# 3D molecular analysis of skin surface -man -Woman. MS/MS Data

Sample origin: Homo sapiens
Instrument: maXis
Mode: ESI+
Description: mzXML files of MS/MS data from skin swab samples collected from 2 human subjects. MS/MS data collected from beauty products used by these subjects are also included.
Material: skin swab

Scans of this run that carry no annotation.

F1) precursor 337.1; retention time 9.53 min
over 70%	337.1
10 to 30%	103.8,133.0,199.0,221.1,226.2,254.8,303.3,321.3,322.3,336.8,336.9
up to 10%	263.6,308.7,337.2

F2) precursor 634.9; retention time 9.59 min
over 70%	362.9,430.9
30 to 70%	227.0,566.9
10 to 30%	91.0,107.1,152.8,294.9,302.5,311.3,360.9,363.9,364.9,373.1,374.2,404.9,431.9,498.9

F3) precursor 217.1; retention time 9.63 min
over 70%	217.1
30 to 70%	108.5,127.6,145.1,148.9,199.1,215.1,215.1
10 to 30%	119.6,216.9
up to 10%	217.2

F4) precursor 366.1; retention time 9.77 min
over 70%	366.1
30 to 70%	247.2
10 to 30%	159.0,187.6,195.8,227.0,252.9,294.0,301.1,356.8,361.8,364.6,366.0,366.1
up to 10%	227.9

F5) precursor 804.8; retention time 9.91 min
over 70%	227.0
30 to 70%	340.0,362.9,430.9,498.9,566.9,702.9,770.8
10 to 30%	260.4,390.9,461.9,469.9,499.9,632.8,703.8,801.6,802.1,804.7

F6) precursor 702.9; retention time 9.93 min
over 70%	227.0
30 to 70%	159.0,430.9,566.9,702.9
10 to 30%	137.0,227.9,362.9,431.9,498.9,634.9,700.7
up to 10%	122.3,188.6,226.6,227.0,229.0,432.9

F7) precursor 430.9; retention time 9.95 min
over 70%	227.0
10 to 30%	227.9,294.9
up to 10%	91.1,97.9,114.3,123.7,125.7,157.2,159.0,210.3,322.1,362.9,365.1,365.1,392.3,429.3,431.2

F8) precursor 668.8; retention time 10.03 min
over 70%	227.0,362.9,430.9
30 to 70%	159.0,294.9,363.3,430.9,432.8,446.9,452.3,567.9,634.9,638.2,639.1,650.8,665.8,666.9
10 to 30%	444.9

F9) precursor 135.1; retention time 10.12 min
over 70%	116.0
30 to 70%	84.4,95.1,101.5,107.0,118.0,121.1,135.1,135.1
10 to 30%	98.0,122.1

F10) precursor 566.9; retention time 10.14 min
over 70%	227.0
30 to 70%	362.9,430.9
10 to 30%	138.5,224.9,289.0,294.9,304.6,420.9,430.5,431.9,431.9,433.9,494.9,498.9,542.6,565.0,566.9
